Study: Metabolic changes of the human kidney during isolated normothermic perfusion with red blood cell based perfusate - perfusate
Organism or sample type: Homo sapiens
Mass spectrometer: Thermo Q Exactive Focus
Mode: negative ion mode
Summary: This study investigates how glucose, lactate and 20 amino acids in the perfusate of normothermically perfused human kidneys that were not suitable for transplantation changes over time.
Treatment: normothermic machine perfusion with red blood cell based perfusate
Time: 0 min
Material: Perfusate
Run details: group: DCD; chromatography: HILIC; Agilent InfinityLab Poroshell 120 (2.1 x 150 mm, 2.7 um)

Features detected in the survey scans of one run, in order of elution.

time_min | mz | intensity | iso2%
11.02 | 139.080 | 7.4e4 | -
11.02 | 175.994 | 4.5e4 | -
11.02 | 290.005 | 3.0e4 | -
11.03 | 156.087 | 1.6e5 | -
11.03 | 155.078 | 1.4e5 | -
11.03 | 695.011 | 1.1e5 | -
11.03 | 112.098 | 6.2e4 | -
11.03 | 138.074 | 3.7e4 | -
11.03 | 96.986 | 3.4e4 | -
11.03 | 239.094 | 3.4e4 | -
11.03 | 194.927 | 3.3e4 | -
11.04 | 174.994 | 1.8e5 | -
11.04 | 174.497 | 1.2e5 | -
11.04 | 444.177 | 8.7e4 | -
11.04 | 370.979 | 7.9e4 | -
11.04 | 179.073 | 5.0e4 | -
11.04 | 202.072 | 4.2e4 | -
11.04 | 302.005 | 4.1e4 | -
11.04 | 155.081 | 3.4e4 | -
11.04 | 701.004 | 3.3e4 | -
11.05 | 634.088 | 1.7e5 | -
11.05 | 164.513 | 1.7e5 | -
11.05 | 505.101 | 6.5e4 | -
11.05 | 368.984 | 2.1e5 | -
11.05 | 344.005 | 1.2e5 | -
11.05 | 272.826 | 5.8e4 | -
11.05 | 252.914 | 3.5e4 | -
11.06 | 173.499 | 2.5e5 | -
11.07 | 316.540 | 7.8e4 | -
11.07 | 391.045 | 6.4e4 | -
11.07 | 444.970 | 6.2e4 | -
11.07 | 274.824 | 5.8e4 | -
11.07 | 166.980 | 4.4e4 | -
11.07 | 445.968 | 3.9e4 | -
11.08 | 119.001 | 5.7e4 | -
11.08 | 140.986 | 5.1e4 | -
11.08 | 288.083 | 4.2e4 | -
11.08 | 125.900 | 3.3e4 | -
11.09 | 677.039 | 1.3e5 | 46
11.09 | 174.040 | 1.1e5 | -
11.10 | 98.956 | 5.3e4 | -
11.10 | 314.993 | 3.1e4 | -
11.11 | 202.035 | 4.9e4 | -
11.11 | 319.008 | 3.5e4 | -
11.11 | 384.045 | 1.2e5 | -
11.12 | 115.004 | 2.4e5 | -
11.12 | 291.218 | 6.5e4 | -
11.12 | 338.518 | 3.5e4 | -
11.12 | 235.896 | 3.4e4 | -
11.13 | 329.193 | 4.6e4 | -
11.14 | 159.066 | 1.0e5 | -
11.14 | 487.128 | 9.1e4 | -
11.14 | 290.953 | 6.8e4 | -
11.14 | 393.662 | 5.3e4 | -
11.14 | 135.030 | 4.1e4 | -
11.16 | 122.025 | 3.9e4 | -
11.16 | 217.003 | 2.0e5 | -
11.16 | 166.509 | 6.9e4 | -
11.16 | 165.040 | 6.3e4 | -
11.16 | 119.069 | 5.3e4 | -
11.16 | 358.144 | 5.1e4 | -
11.16 | 187.072 | 4.4e4 | -
11.16 | 504.035 | 3.4e4 | -
11.17 | 426.997 | 1.9e5 | -
11.17 | 329.187 | 9.1e4 | -
11.17 | 291.214 | 8.2e4 | -
11.17 | 338.016 | 7.4e4 | -
11.17 | 369.060 | 6.7e4 | -
11.17 | 391.056 | 6.3e4 | -
11.17 | 503.035 | 4.1e4 | -
11.17 | 315.254 | 4.1e4 | -
11.17 | 475.099 | 3.7e4 | -
11.18 | 393.043 | 6.0e4 | -
11.18 | 646.256 | 5.6e4 | -
11.18 | 122.033 | 4.6e4 | -
11.18 | 311.169 | 4.3e4 | -
11.18 | 473.573 | 3.4e4 | -
11.18 | 161.045 | 2.1e5 | -
11.18 | 294.091 | 6.5e4 | -
11.18 | 244.001 | 5.7e4 | -
11.18 | 160.935 | 4.2e4 | -
11.18 | 263.114 | 3.4e4 | -
11.18 | 269.009 | 3.0e4 | -
11.19 | 340.021 | 9.5e4 | -
11.19 | 332.038 | 8.0e4 | -
11.19 | 159.078 | 6.1e4 | -
11.19 | 212.005 | 6.1e4 | -
11.19 | 159.114 | 5.7e4 | -
11.19 | 165.515 | 4.9e4 | -
11.19 | 88.040 | 4.9e4 | -
11.19 | 722.068 | 4.3e4 | -
11.19 | 285.040 | 3.2e4 | -
11.19 | 247.093 | 1.6e5 | -
11.19 | 339.015 | 3.7e4 | -
11.20 | 337.019 | 9.8e4 | -
11.20 | 169.976 | 7.4e4 | -
11.20 | 203.104 | 4.8e4 | -
11.20 | 159.939 | 4.2e4 | -
11.20 | 428.001 | 3.0e4 | -
11.20 | 125.986 | 3.0e4 | -
11.20 | 165.009 | 1.6e5 | -
11.20 | 135.030 | 5.1e4 | -
11.20 | 643.088 | 3.9e4 | -
11.21 | 721.065 | 1.6e5 | -
11.21 | 118.999 | 5.4e4 | -
11.21 | 88.012 | 4.1e4 | -
11.22 | 425.017 | 1.1e5 | -
11.22 | 332.027 | 7.6e4 | -
11.22 | 143.071 | 6.5e4 | -
11.22 | 77.298 | 5.1e4 | -
11.22 | 411.033 | 4.2e4 | -
11.22 | 219.087 | 3.1e4 | -
11.22 | 285.271 | 3.0e4 | -
11.22 | 472.573 | 1.9e5 | -
11.22 | 504.994 | 5.6e4 | -
11.22 | 423.038 | 5.3e4 | -
11.22 | 164.069 | 4.7e4 | -
11.22 | 681.047 | 4.5e4 | -
11.22 | 989.094 | 4.0e4 | -
11.22 | 505.039 | 3.9e4 | -
11.22 | 321.041 | 3.8e4 | -
11.23 | 273.073 | 1.2e5 | -
11.23 | 311.019 | 8.5e4 | -
11.23 | 92.975 | 5.1e4 | -
11.23 | 659.568 | 5.1e4 | -
11.23 | 163.956 | 5.1e4 | -
11.23 | 824.082 | 4.2e4 | -
11.23 | 301.034 | 3.0e4 | -
11.23 | 377.024 | 6.3e4 | -
11.23 | 637.591 | 5.4e4 | -
11.23 | 946.145 | 5.2e4 | -
11.23 | 366.985 | 4.8e4 | -
11.23 | 157.021 | 4.4e4 | -
11.23 | 515.032 | 4.4e4 | -
11.23 | 495.051 | 4.3e4 | -
11.23 | 88.040 | 4.1e4 | -
11.23 | 308.552 | 3.3e4 | -
11.24 | 168.006 | 4.2e4 | -
11.24 | 131.035 | 1.9e5 | -
11.25 | 130.948 | 1.3e5 | -
11.25 | 638.095 | 5.5e4 | -
11.25 | 122.033 | 4.9e4 | -
11.27 | 140.986 | 5.3e4 | -
11.27 | 119.000 | 5.1e4 | -
11.27 | 88.040 | 4.4e4 | -
11.28 | 92.034 | 1.6e5 | -
11.28 | 96.986 | 3.1e4 | -
11.28 | 114.934 | 3.6e4 | -
11.29 | 421.042 | 1.7e5 | -
11.31 | 245.015 | 4.3e4 | -
11.31 | 244.961 | 3.0e4 | -
11.32 | 185.989 | 6.2e4 | -
11.32 | 119.000 | 5.0e4 | -
11.32 | 134.894 | 1.9e5 | -
11.32 | 348.103 | 1.4e5 | -
11.32 | 187.025 | 4.5e4 | -
11.32 | 88.040 | 4.4e4 | -
11.32 | 96.986 | 3.3e4 | -
11.33 | 159.078 | 6.0e4 | -
11.34 | 122.907 | 9.6e4 | -
11.34 | 252.876 | 3.2e4 | -
11.34 | 145.077 | 4.2e4 | -
11.34 | 165.983 | 3.2e4 | -
11.36 | 461.980 | 1.1e5 | -
11.36 | 388.999 | 3.5e4 | -
11.36 | 125.900 | 3.0e4 | -
11.36 | 186.986 | 1.1e5 | -
11.36 | 271.065 | 6.1e4 | -
11.36 | 168.975 | 3.4e4 | -
11.37 | 159.078 | 6.5e4 | -
11.37 | 126.056 | 6.0e4 | -
11.38 | 387.997 | 1.7e5 | -
11.38 | 463.978 | 1.1e5 | -
11.38 | 555.154 | 9.2e4 | -
11.38 | 418.031 | 8.4e4 | -
11.38 | 76.970 | 5.2e4 | -
11.38 | 119.001 | 4.6e4 | -
11.38 | 237.894 | 4.1e4 | -
11.38 | 436.059 | 3.9e4 | -
11.38 | 226.072 | 3.9e4 | -
11.39 | 140.917 | 1.4e5 | -
11.39 | 175.036 | 1.1e5 | -
11.39 | 310.054 | 5.7e4 | -
11.39 | 575.157 | 3.0e4 | -
11.39 | 181.009 | 3.3e4 | -
11.39 | 167.011 | 3.1e4 | -
11.39 | 176.949 | 3.0e4 | -
11.40 | 96.976 | 9.8e4 | -
11.40 | 95.980 | 8.7e4 | -
11.40 | 143.915 | 5.8e4 | -
11.40 | 119.070 | 4.8e4 | -
11.40 | 316.116 | 3.6e4 | -
11.41 | 349.098 | 8.9e4 | -
11.41 | 100.985 | 7.5e4 | -
11.41 | 140.986 | 5.7e4 | -
11.41 | 166.980 | 5.7e4 | -
11.41 | 235.953 | 5.3e4 | -
11.41 | 202.945 | 4.6e4 | -
11.41 | 151.026 | 4.1e4 | -
11.42 | 167.983 | 7.6e4 | -
